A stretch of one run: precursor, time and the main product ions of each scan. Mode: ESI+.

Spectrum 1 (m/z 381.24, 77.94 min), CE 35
m/z I(rel)
323.26 39
363.24 999
364.43 35

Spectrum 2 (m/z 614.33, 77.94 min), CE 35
m/z I(rel)
295.17 100
351.97 90
357.60 99
396.35 86
423.43 141
438.51 181
542.35 157
555.07 999
556.31 495
559.49 107
569.75 89
572.37 253
578.34 164
579.01 91
591.18 119
596.18 677
597.08 119
599.65 97

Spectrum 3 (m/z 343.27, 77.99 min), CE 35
m/z I(rel)
307.13 33
325.20 999

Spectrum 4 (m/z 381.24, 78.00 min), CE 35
m/z I(rel)
323.13 38
363.26 999
364.08 32

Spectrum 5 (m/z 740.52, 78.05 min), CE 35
m/z I(rel)
599.50 999

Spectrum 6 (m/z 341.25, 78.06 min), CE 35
m/z I(rel)
307.29 33
325.20 999

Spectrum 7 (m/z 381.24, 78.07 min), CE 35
m/z I(rel)
290.97 37
308.53 36
323.25 31
363.25 999

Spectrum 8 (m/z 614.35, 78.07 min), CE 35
m/z I(rel)
263.09 70
296.46 71
323.29 72
334.11 103
337.19 75
384.86 93
432.31 73
488.44 82
524.27 119
541.34 217
555.33 999
556.28 590
572.09 226
573.38 169
578.31 208
595.41 119
596.38 561
597.28 144

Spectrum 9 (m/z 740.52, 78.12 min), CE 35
m/z I(rel)
599.53 999

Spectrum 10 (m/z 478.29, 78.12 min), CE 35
m/z I(rel)
337.25 999
460.23 64

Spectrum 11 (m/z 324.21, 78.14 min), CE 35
m/z I(rel)
212.11 38
268.19 999

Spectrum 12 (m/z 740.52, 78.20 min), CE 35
m/z I(rel)
599.49 999

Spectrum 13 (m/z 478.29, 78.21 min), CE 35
m/z I(rel)
337.28 999
460.21 53

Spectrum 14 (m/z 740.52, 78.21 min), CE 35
m/z I(rel)
599.51 999
600.51 235

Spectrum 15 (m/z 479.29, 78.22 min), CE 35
m/z I(rel)
337.35 310
338.32 999
461.26 52

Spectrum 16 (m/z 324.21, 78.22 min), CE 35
m/z I(rel)
212.05 33
268.14 999

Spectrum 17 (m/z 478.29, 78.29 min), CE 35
m/z I(rel)
337.26 999
460.14 46

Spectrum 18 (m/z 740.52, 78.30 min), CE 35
m/z I(rel)
599.49 999
600.51 224

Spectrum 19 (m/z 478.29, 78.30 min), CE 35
m/z I(rel)
337.36 487
338.30 999
461.28 78

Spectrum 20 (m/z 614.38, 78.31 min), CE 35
m/z I(rel)
195.12 155
351.03 160
352.44 158
357.79 305
406.03 143
440.33 209
523.81 217
541.37 207
555.31 999
556.39 410
568.20 194
570.62 143
572.26 397
572.95 210
581.20 144
595.26 214
596.21 659
596.84 181

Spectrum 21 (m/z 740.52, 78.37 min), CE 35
m/z I(rel)
599.53 999
600.53 357

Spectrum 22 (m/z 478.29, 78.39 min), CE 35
m/z I(rel)
337.42 304
338.32 999
461.31 97

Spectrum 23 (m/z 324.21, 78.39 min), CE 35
m/z I(rel)
268.15 999

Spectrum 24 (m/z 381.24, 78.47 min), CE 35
m/z I(rel)
363.30 999
364.26 31

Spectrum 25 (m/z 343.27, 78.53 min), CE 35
m/z I(rel)
307.20 38
325.21 999

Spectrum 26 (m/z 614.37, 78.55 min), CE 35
m/z I(rel)
199.09 107
292.28 148
297.24 175
308.38 107
320.51 125
334.07 176
357.33 115
375.68 112
440.45 106
461.04 168
555.35 999
561.29 105
567.78 225
572.23 213
587.42 147
595.94 478
596.58 198
597.56 152

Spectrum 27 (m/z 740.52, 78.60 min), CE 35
m/z I(rel)
599.47 999

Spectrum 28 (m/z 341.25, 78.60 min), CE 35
m/z I(rel)
307.23 32
324.26 58
325.25 999

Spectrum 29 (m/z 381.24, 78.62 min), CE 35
m/z I(rel)
323.28 38
363.27 999

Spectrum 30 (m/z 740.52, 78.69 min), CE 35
m/z I(rel)
599.50 999

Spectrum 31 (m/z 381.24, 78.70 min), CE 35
m/z I(rel)
323.20 42
363.25 999

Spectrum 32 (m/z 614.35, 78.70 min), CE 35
m/z I(rel)
271.32 146
319.67 131
341.39 257
352.39 164
358.37 282
366.19 123
441.96 261
514.74 199
528.32 135
555.36 934
556.01 189
572.52 293
577.62 336
583.05 140
596.22 999
597.36 581
600.10 141
605.38 142

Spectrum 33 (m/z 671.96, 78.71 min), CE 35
m/z I(rel)
352.34 399
369.42 522
389.98 468
402.30 490
442.50 449
499.09 612
515.90 427
567.30 495
574.17 715
581.20 999
597.48 739
611.59 555
628.61 556
635.51 394
638.46 382
653.38 817
654.18 886
655.10 644

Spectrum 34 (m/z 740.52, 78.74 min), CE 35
m/z I(rel)
599.49 999

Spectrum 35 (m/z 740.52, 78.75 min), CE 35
m/z I(rel)
599.51 999
600.48 218

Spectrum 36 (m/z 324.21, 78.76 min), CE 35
m/z I(rel)
268.16 999

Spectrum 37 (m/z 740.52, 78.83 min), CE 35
m/z I(rel)
599.52 999
600.52 200

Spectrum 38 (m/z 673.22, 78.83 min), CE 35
m/z I(rel)
221.27 89
281.19 80
298.21 63
337.17 62
377.21 57
417.37 123
419.10 49
464.29 84
473.30 67
532.43 70
568.17 92
614.76 57
635.79 61
637.49 113
654.47 999
655.54 275
657.80 124
664.31 58

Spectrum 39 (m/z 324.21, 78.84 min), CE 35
m/z I(rel)
212.11 35
268.15 999

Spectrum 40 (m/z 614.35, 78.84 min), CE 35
m/z I(rel)
271.00 438
305.57 190
370.43 171
406.72 256
434.80 200
462.20 313
534.70 184
540.31 158
555.21 999
556.22 303
568.12 161
569.30 176
572.92 225
578.15 243
579.01 155
595.71 749
596.64 381
597.57 167

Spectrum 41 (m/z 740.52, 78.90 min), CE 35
m/z I(rel)
599.50 999
600.50 291

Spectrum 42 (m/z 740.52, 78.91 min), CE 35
m/z I(rel)
599.93 302
600.57 999
601.53 328

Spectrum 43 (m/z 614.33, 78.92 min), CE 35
m/z I(rel)
191.17 224
225.00 189
306.68 425
334.30 197
352.19 377
380.50 246
411.91 235
415.42 228
465.64 279
519.24 206
553.55 191
555.40 999
556.16 376
595.39 215
596.41 596
597.37 535
604.47 216
605.50 310

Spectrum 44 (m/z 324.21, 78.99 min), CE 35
m/z I(rel)
212.13 30
268.14 999

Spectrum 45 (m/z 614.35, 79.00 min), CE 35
m/z I(rel)
271.21 217
325.05 144
345.54 196
388.35 198
437.57 161
443.17 166
480.39 265
498.25 156
524.17 170
554.49 236
555.38 918
556.42 547
572.33 332
573.05 305
579.45 278
593.21 190
595.98 999
596.94 188

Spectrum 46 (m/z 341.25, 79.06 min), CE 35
m/z I(rel)
307.31 34
325.19 999

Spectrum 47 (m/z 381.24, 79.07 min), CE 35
m/z I(rel)
363.27 999
364.32 40

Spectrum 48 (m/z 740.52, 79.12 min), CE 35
m/z I(rel)
599.48 999

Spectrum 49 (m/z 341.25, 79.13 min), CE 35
m/z I(rel)
307.20 35
325.27 999

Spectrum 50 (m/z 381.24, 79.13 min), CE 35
m/z I(rel)
321.23 42
323.23 44
363.27 999
364.37 37

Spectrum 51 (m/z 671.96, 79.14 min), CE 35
m/z I(rel)
337.16 410
339.63 284
350.95 193
352.36 351
393.39 273
467.34 302
539.51 284
567.07 890
567.81 433
582.10 219
597.59 462
609.79 244
625.33 270
635.97 432
653.33 999
654.33 777
655.24 250
667.87 292

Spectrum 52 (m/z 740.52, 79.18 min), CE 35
m/z I(rel)
599.52 999

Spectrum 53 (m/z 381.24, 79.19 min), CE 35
m/z I(rel)
363.22 999
364.24 34

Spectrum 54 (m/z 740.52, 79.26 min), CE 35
m/z I(rel)
599.48 999

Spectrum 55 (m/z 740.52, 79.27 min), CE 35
m/z I(rel)
599.51 999
600.54 323

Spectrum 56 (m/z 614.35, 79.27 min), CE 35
m/z I(rel)
181.24 147
352.27 157
353.25 135
358.16 197
439.97 132
446.08 131
500.35 163
551.25 369
555.33 289
556.27 246
570.56 120
572.01 167
573.14 120
577.99 320
579.37 256
582.01 249
595.85 999
597.19 466

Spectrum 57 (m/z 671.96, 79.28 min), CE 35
m/z I(rel)
297.04 181
301.02 340
317.12 291
381.13 348
425.35 267
431.25 171
511.04 191
530.15 200
543.23 204
552.56 298
566.75 432
591.21 196
597.63 357
617.57 252
625.23 196
635.83 234
651.65 217
653.49 999

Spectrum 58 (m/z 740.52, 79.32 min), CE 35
m/z I(rel)
599.54 999
600.59 245

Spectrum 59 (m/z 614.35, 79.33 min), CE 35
m/z I(rel)
203.09 326
341.27 365
393.02 298
458.47 217
463.17 253
482.63 292
484.52 258
525.88 278
539.89 361
540.94 395
554.09 321
555.05 800
556.31 336
567.71 257
572.22 669
595.43 225
596.40 999
597.43 488

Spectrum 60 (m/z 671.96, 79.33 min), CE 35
m/z I(rel)
213.31 524
237.24 367
419.27 360
443.22 411
467.39 412
479.43 445
566.99 641
569.94 340
581.44 376
591.20 359
611.40 999
613.55 440
625.80 392
630.10 430
631.02 360
640.63 442
653.81 675
654.64 667

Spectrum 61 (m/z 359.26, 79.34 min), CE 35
m/z I(rel)
151.17 35
178.87 30
197.08 47
202.85 31
211.20 48
251.14 156
255.16 44
265.14 110
271.00 57
285.22 52
302.35 34
313.34 35
314.49 74
323.33 77
330.60 33
340.52 591
341.32 999

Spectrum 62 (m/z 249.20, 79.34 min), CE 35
m/z I(rel)
100.88 37
114.81 384
116.93 129
173.01 999
174.92 90
189.12 82
191.07 35
203.11 34
212.98 37
231.07 189

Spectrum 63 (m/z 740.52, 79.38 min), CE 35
m/z I(rel)
599.49 999
600.61 203

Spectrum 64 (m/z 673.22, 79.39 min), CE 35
m/z I(rel)
279.09 46
292.26 50
311.36 104
325.34 54
367.30 47
385.73 46
453.57 64
525.17 66
531.45 112
557.42 51
568.44 93
572.69 52
575.30 72
585.35 45
596.95 67
654.46 999
655.54 142
656.44 45

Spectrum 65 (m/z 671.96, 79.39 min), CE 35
m/z I(rel)
293.42 305
311.09 394
339.22 351
362.95 381
405.56 274
425.35 561
465.53 411
483.25 559
506.42 285
567.42 999
581.95 334
597.47 434
625.41 400
641.22 688
648.19 273
653.29 967
654.22 472
657.78 609

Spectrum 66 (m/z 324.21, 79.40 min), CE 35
m/z I(rel)
268.14 999

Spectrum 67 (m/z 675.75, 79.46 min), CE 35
m/z I(rel)
251.14 195
254.99 181
297.12 243
375.27 278
397.44 292
493.30 251
499.16 223
515.31 210
531.23 188
541.39 298
628.63 306
636.87 513
640.27 384
641.16 221
643.35 359
657.36 999
658.03 515
666.38 242

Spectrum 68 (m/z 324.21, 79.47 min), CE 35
m/z I(rel)
212.06 39
268.15 999

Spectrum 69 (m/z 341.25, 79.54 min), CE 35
m/z I(rel)
307.22 38
325.21 999

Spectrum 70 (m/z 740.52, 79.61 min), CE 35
m/z I(rel)
599.55 999

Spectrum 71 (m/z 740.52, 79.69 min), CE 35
m/z I(rel)
599.51 999

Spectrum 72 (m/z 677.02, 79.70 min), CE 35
m/z I(rel)
301.36 460
381.00 292
443.55 439
473.06 309
493.63 290
543.39 393
561.22 481
588.51 403
595.15 365
599.23 390
603.63 421
613.26 371
617.97 381
639.55 365
643.38 709
645.92 337
658.32 326
659.66 999

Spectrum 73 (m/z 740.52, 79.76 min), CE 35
m/z I(rel)
599.53 999

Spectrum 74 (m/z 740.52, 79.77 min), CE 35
m/z I(rel)
599.51 999
600.59 261

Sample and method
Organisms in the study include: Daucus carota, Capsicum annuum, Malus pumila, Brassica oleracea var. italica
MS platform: LTQ-FT (Thermo Fisher Scientific)
Run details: isolate: KDRI2022_SE62_KP001; tissue: fruit; organism: Malus pumila
Data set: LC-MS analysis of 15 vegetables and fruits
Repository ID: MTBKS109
